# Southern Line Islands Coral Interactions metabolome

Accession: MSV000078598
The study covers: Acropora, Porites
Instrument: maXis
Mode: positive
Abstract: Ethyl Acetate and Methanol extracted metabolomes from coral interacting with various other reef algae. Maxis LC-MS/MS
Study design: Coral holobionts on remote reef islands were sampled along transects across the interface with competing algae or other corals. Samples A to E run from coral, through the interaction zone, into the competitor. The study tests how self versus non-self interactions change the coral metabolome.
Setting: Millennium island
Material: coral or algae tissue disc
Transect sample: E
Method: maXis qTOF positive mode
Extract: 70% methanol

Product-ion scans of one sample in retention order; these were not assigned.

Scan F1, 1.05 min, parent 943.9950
203.0460|147
646.6590|216
678.7518|354
772.6179|216
784.0343|276
786.6558|396
787.0913|526
794.0306|250
795.6243|371
829.0292|319
876.8051|328
897.4645|310
943.9941|1000

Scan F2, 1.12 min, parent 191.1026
90.9034|465
97.9597|366
102.9666|475
104.9533|416
120.0800|297
129.0665|436
134.9408|376
138.9515|1000
139.0008|346
149.0821|376
150.0874|614
152.9539|327
156.9526|366
158.9788|416
166.9205|396
174.9688|317
176.8007|188
181.0711|356

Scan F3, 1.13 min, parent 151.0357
116.9312|1000
116.9727|77
118.9615|377
135.1235|115

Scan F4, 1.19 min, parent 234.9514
54.9212|412
109.0667|402
112.9883|330
117.9520|670
122.9606|289
125.9358|381
136.9760|412
140.9504|402
147.9807|361
152.9538|433
160.9372|557
162.9203|546
170.9299|567
170.9638|660
176.9408|526
180.9264|443
182.9802|320
183.8347|361
190.9538|485
198.9331|371
200.9270|670
205.9032|320
218.9322|309
234.9490|1000

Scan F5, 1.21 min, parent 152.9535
93.0239|439
109.0979|517
110.0062|461
116.9284|1000
118.9203|505
134.9407|583
134.9827|341
152.9538|571

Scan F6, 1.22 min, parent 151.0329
116.9297|1000
120.8773|309
124.0024|247

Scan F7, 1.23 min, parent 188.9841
44.9190|346
118.9658|436
122.9585|337
128.9600|446
129.0687|485
140.9505|356
156.9644|1000
158.9111|307
174.9688|297
176.9833|386

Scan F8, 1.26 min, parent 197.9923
94.9049|465
105.0328|434
116.9383|414
120.9545|515
122.9474|364
131.9747|485
138.9505|899
138.9659|374
140.9495|283
148.9654|556
155.0805|283
156.0810|495
156.9600|1000
158.9725|354
160.1227|364
168.0099|394
172.9369|465
174.9732|475
175.9727|394
176.9819|414
178.2113|222
181.9103|61

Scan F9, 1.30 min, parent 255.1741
91.0542|331
109.1042|308
114.0487|263
117.0180|308
119.0463|331
120.9584|338
121.0986|346
123.0579|256
124.9373|353
133.9025|233
142.0705|338
145.0970|278
146.9127|504
150.9642|271
158.9313|271
183.9186|564
190.9375|331
198.9233|361
208.9247|241
216.9280|414
218.9443|376
219.0562|248
219.9526|316
220.8184|195
224.1553|293
232.9623|256
234.9428|1000
235.9362|346
235.9483|286
236.9439|271
236.9681|496
250.8332|218
252.9479|346

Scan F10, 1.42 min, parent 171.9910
116.9343|214
118.9640|246
120.9433|389
128.0693|333
136.9764|302
138.9521|1000
156.9605|262

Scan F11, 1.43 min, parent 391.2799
149.0230|1000
150.0196|416
204.9112|337
229.1658|327
277.8920|376
287.8775|248
311.1658|366
312.8251|337
313.0012|327
314.3619|346
336.9909|238
345.1288|277
345.2213|426
365.8642|307
368.8765|327
369.2030|307
389.2536|604

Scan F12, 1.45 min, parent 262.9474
116.9320|143
133.0862|303
139.9600|286
154.9322|384
156.9703|330
179.1242|268
188.0390|277
193.0447|411
198.9292|1000
198.9603|98
202.9271|277
218.9533|134
226.9264|393
234.9534|536
235.9522|312
244.9363|598
247.8446|205
252.8391|375
255.9470|420

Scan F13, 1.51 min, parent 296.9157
109.0646|411
136.0597|344
154.9962|667
183.1364|167
189.0443|522
193.9496|478
204.9105|600
213.1690|1000
213.1893|189
219.9376|311
220.1147|311
230.9310|333
242.9025|489
244.9198|444
251.2271|422
253.9126|522
261.9033|355
269.9263|355
282.9170|567

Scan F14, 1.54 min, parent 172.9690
97.9439|355
112.0088|298
116.9318|99
120.9495|281
125.1152|58
129.0257|364
131.9404|248
131.9998|331
134.9415|545
138.9596|1000
138.9983|364
140.9481|364
145.0776|364
148.0849|281
152.9538|58
153.9598|207
156.9619|554

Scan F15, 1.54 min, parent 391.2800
119.0418|79
149.0201|1000
177.1077|126
207.1360|323
254.8872|291
258.8715|433
262.8544|331
271.9083|181
276.8735|220
306.8648|276
309.2122|441
309.2718|55
323.8430|362
354.8534|189
389.2503|197

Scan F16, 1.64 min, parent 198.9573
67.9557|247
112.9208|191
112.9948|216
116.9298|105
116.9750|271
118.9356|191
120.9519|265
122.0620|130
122.9520|204
133.0677|185
134.9455|284
138.9549|420
138.9727|302
139.9557|265
140.9435|519
148.9097|216
149.0968|142
156.9649|1000
158.9715|271
159.9768|253
174.9709|568
175.9682|278
176.9676|241
178.9803|198

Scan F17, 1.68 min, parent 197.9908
113.9383|208
116.9838|312
122.9489|357
124.0048|260
134.9433|240
138.9510|428
139.9624|416
140.9544|506
145.0372|78
152.9517|208
156.9572|305
156.9640|182
156.9732|299
157.2073|130
157.9568|227
158.9691|234
162.9943|286
163.0248|351
174.9716|1000
175.9762|234
176.9721|416
177.1319|156
196.0373|305

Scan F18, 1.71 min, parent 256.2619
101.9514|542
117.0721|375
119.0480|1000
147.0432|479
155.0587|417
156.9754|323
157.9770|375
175.9156|427
180.9135|344
183.9108|521
185.0137|385
189.8722|167
191.9371|510
193.9252|531
199.9301|385
200.9242|469
201.9163|438
208.7841|615
211.0998|344
216.9202|198
218.8887|385
218.9417|427
230.9196|365
234.9476|271
236.9440|271
237.9592|385
247.0620|438

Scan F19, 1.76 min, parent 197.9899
61.9424|368
87.9160|40
95.0583|352
96.9386|424
100.9569|328
116.9793|352
117.9565|264
120.9497|248
131.9771|288
136.9738|296
138.9539|976
138.9868|88
139.9529|1000
140.9601|320
152.9516|432
156.9633|464
157.9617|584
158.9112|288
158.9715|208
160.9854|336
174.9726|800
175.9702|232
176.9702|336
183.1071|224
188.1262|136
192.8759|344

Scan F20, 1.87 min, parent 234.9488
115.9632|314
118.9681|419
120.8839|229
135.0911|381
135.1142|362
138.9619|514
150.9617|381
156.9726|390
158.0091|409
165.9447|495
166.9745|543
170.9717|95
176.9251|314
182.9777|352
184.9700|581
186.9132|448
197.9393|400
198.9347|1000
203.9232|495
212.9193|248
216.9389|390
217.9390|438
218.9412|448
232.9379|286
234.9516|352

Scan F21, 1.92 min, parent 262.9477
117.8810|181
126.9993|447
134.9456|426
148.9608|426
166.0271|64
172.9451|255
180.9161|255
184.9838|447
193.9223|372
195.9119|564
198.9335|415
199.9300|415
216.9395|532
226.9384|234
234.9505|1000
244.9361|447

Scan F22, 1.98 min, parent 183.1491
88.9519|556
91.0553|355
97.9558|522
98.9597|733
100.9289|367
104.9554|467
111.9562|567
112.9144|489
115.9676|511
115.9976|89
116.9724|1000
118.9442|578
119.0007|422
120.9518|211
126.9700|600
132.0022|478
133.9762|600
134.9455|311
135.0472|389
138.9633|500
138.9915|422
141.9566|378
148.9534|400
154.9543|733
156.9751|378
158.9563|400
164.8723|355
164.9771|389
174.9832|589
175.2059|211

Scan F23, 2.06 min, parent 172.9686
90.9033|307
106.9920|213
107.9970|260
116.9325|1000
120.9507|315
133.9809|354
134.9437|449
138.9482|1000
139.0690|228
140.9530|354
152.9467|252
156.9623|740

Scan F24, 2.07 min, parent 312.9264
70.9494|35
105.0697|106
123.0448|162
142.9997|303
182.1066|239
186.9216|211
193.0972|366
200.0003|211
212.1159|225
236.1540|246
253.9267|338
254.8845|289
258.9020|1000
259.8945|268
259.9170|225
262.9711|106
276.9019|394
276.9124|275
277.9082|268
286.9222|232
294.9222|310
295.9123|211

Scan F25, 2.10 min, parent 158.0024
89.1209|479
98.9551|521
101.9489|383
106.9624|1000
115.9676|542
116.9343|394
118.9421|96
124.9685|479
133.9772|521
152.9515|500

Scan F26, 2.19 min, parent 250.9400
117.9370|468
119.0506|521
130.8887|564
136.0785|458
136.1690|64
152.9540|245
158.9237|340
174.9794|362
180.9480|394
186.9242|277
194.9129|309
196.8880|287
198.9275|947
209.0887|372
209.1549|106
214.9135|500
216.9218|702
216.9399|862
217.9470|255
218.9177|532
218.9560|394
234.9502|1000
235.9520|351
239.9309|511

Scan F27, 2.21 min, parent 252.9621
105.0696|387
105.9651|255
119.0485|349
131.0800|377
134.9413|490
152.9490|425
158.0167|302
162.8925|340
165.0717|462
167.9120|321
180.9185|330
182.9320|887
186.9323|415
189.9021|462
194.9101|406
198.9238|500
200.9299|557
201.9244|377
216.9371|632
216.9470|887
218.9375|490
225.9138|566
227.9887|321
234.9518|1000
235.9443|406
235.9734|330
236.9359|274
237.9250|340
239.9401|321

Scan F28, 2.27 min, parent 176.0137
92.9051|322
97.9600|257
104.9902|257
106.9654|443
106.9901|293
117.9329|236
120.9324|243
120.9543|343
122.9897|271
130.0069|329
134.9457|293
136.9717|236
138.9528|1000
140.9485|229
141.9617|293
147.0795|414
150.9571|250
152.9543|179
156.9600|771
157.9670|257
158.9667|336
166.9543|322

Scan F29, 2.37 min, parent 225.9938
96.9375|321
101.9533|290
104.9595|278
116.9492|198
116.9686|278
120.9541|284
122.8638|130
134.0753|117
138.9352|296
138.9585|309
143.0235|259
145.9301|271
153.0525|253
156.9736|648
161.9135|228
162.9739|321
168.9971|296
173.0275|31
174.9847|1000
184.9674|191
206.9501|210

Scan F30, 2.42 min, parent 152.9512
113.9659|444
116.9301|1000
117.9349|265
126.9768|410
127.0777|145
128.0196|444
135.9671|291
138.0849|308
152.9516|342
